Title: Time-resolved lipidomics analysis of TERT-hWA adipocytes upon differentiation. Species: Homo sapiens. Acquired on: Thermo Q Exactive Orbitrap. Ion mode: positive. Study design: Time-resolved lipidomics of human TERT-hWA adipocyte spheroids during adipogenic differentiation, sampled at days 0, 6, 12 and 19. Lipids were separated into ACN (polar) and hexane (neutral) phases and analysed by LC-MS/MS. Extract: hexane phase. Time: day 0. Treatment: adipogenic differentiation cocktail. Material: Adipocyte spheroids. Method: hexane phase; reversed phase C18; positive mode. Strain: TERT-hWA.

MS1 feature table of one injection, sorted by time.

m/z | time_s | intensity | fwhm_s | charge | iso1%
321.241 | 1369 | 5.8e4 | 61 | - | -
462.147 | 1371 | 6.7e4 | 32 | - | -
832.242 | 1371 | 6.5e4 | 144 | - | -
439.872 | 1371 | 6.1e4 | 120 | - | -
686.440 | 1371 | 5.8e4 | 40 | - | -
300.217 | 1371 | 5.8e4 | 53 | - | -
481.285 | 1371 | 5.8e4 | 32 | - | -
372.136 | 1371 | 5.8e4 | 72 | - | -
339.289 | 1371 | 4.4e4 | 21 | - | -
385.236 | 1374 | 8.2e4 | 307 | - | -
394.301 | 1374 | 7.0e4 | 35 | - | -
335.175 | 1374 | 6.1e4 | 27 | - | -
383.331 | 1377 | 1.3e5 | 75 | - | -
480.159 | 1377 | 5.0e4 | 14 | - | -
682.807 | 1379 | 1.4e5 | 1176 | - | -
709.826 | 1379 | 7.9e4 | 950 | - | -
442.302 | 1379 | 7.0e4 | 253 | - | -
429.320 | 1379 | 5.3e4 | 29 | - | -
359.206 | 1382 | 6.6e4 | 210 | - | -
774.275 | 1382 | 5.2e4 | 32 | - | -
263.082 | 1385 | 1.0e5 | 479 | - | -
751.563 | 1385 | 5.5e4 | 19 | - | -
351.100 | 1387 | 1.5e5 | 237 | - | -
684.804 | 1387 | 9.8e4 | 1045 | - | -
400.298 | 1387 | 5.9e4 | 51 | - | -
498.401 | 1387 | 4.9e4 | 48 | - | -
857.758 | 1390 | 1.5e5 | 19 | 1 | 52
325.221 | 1390 | 6.7e4 | 139 | - | -
399.179 | 1390 | 5.2e4 | 53 | - | -
577.540 | 1393 | 7.8e4 | 224 | - | -
441.211 | 1395 | 4.4e4 | 13 | - | -
674.776 | 1395 | 4.2e4 | 16 | - | -
362.228 | 1398 | 5.4e4 | 32 | - | -
626.213 | 1398 | 5.2e4 | 53 | - | -
371.885 | 1398 | 4.4e4 | 24 | - | -
892.834 | 1401 | 8.2e4 | 16 | - | -
898.796 | 1401 | 5.4e4 | 19 | - | -
300.181 | 1401 | 5.2e4 | 48 | - | -
385.293 | 1403 | 4.7e4 | 16 | - | -
316.212 | 1406 | 5.6e4 | 88 | - | -
536.804 | 1409 | 6.6e4 | 394 | - | -
507.860 | 1409 | 4.5e4 | 19 | - | -
932.866 | 1414 | 9.8e4 | 19 | 1 | 69
353.194 | 1414 | 5.1e4 | 16 | - | -
352.234 | 1414 | 5.0e4 | 69 | - | -
514.877 | 1414 | 4.9e4 | 24 | - | -
635.880 | 1414 | 4.5e4 | 16 | - | -
303.985 | 1414 | 4.1e4 | 19 | - | -
828.812 | 1417 | 1.4e5 | 312 | - | -
405.264 | 1417 | 5.5e4 | 72 | - | -
330.264 | 1417 | 5.3e4 | 139 | - | -
289.178 | 1417 | 4.7e4 | 24 | - | -
307.152 | 1419 | 5.0e4 | 29 | - | -
257.175 | 1419 | 4.8e4 | 40 | - | -
301.988 | 1419 | 4.6e4 | 29 | - | -
295.943 | 1419 | 4.4e4 | 21 | - | -
463.132 | 1419 | 4.4e4 | 40 | - | -
334.332 | 1422 | 5.3e4 | 120 | - | -
311.295 | 1425 | 5.2e4 | 27 | - | -
327.382 | 1425 | 4.9e4 | 74 | - | -
269.075 | 1427 | 6.8e4 | 277 | - | -
516.427 | 1427 | 5.5e4 | 13 | - | -
774.274 | 1427 | 5.1e4 | 50 | - | -
329.231 | 1427 | 4.7e4 | 21 | - | -
332.916 | 1427 | 4.3e4 | 21 | - | -
911.805 | 1430 | 9.5e4 | 19 | 1 | 64
556.945 | 1430 | 5.8e4 | 75 | - | -
258.171 | 1430 | 5.8e4 | 107 | - | -
359.859 | 1430 | 4.6e4 | 35 | - | -
258.207 | 1433 | 4.9e4 | 29 | - | -
429.320 | 1438 | 6.0e4 | 141 | - | -
439.873 | 1438 | 5.5e4 | 35 | - | -
454.294 | 1438 | 4.8e4 | 24 | - | -
310.913 | 1438 | 4.7e4 | 29 | - | -
363.311 | 1440 | 5.3e4 | 13 | - | -
321.241 | 1440 | 5.2e4 | 27 | - | -
666.689 | 1440 | 5.0e4 | 72 | - | -
686.441 | 1440 | 4.5e4 | 24 | - | -
594.603 | 1443 | 6.0e4 | 77 | - | -
702.537 | 1443 | 5.6e4 | 88 | - | -
348.202 | 1443 | 5.5e4 | 53 | - | -
346.032 | 1443 | 4.6e4 | 32 | - | -
400.249 | 1446 | 5.6e4 | 21 | - | -
885.790 | 1448 | 9.0e4 | 11 | - | -
272.223 | 1448 | 5.6e4 | 173 | - | -
672.526 | 1448 | 5.5e4 | 35 | - | -
628.194 | 1448 | 4.4e4 | 24 | - | -
343.116 | 1448 | 4.4e4 | 21 | - | -
626.213 | 1451 | 5.6e4 | 69 | - | -
281.211 | 1451 | 5.1e4 | 21 | - | -
585.477 | 1451 | 4.9e4 | 27 | - | -
265.105 | 1454 | 6.4e4 | 229 | - | -
286.165 | 1454 | 5.0e4 | 35 | - | -
405.300 | 1454 | 4.8e4 | 24 | - | -
312.327 | 1454 | 4.5e4 | 19 | - | -
325.293 | 1454 | 4.4e4 | 21 | - | -
820.779 | 1456 | 5.8e4 | 77 | - | -
538.146 | 1456 | 4.6e4 | 51 | - | -
514.876 | 1459 | 4.1e4 | 24 | - | -
267.232 | 1462 | 4.7e4 | 32 | - | -
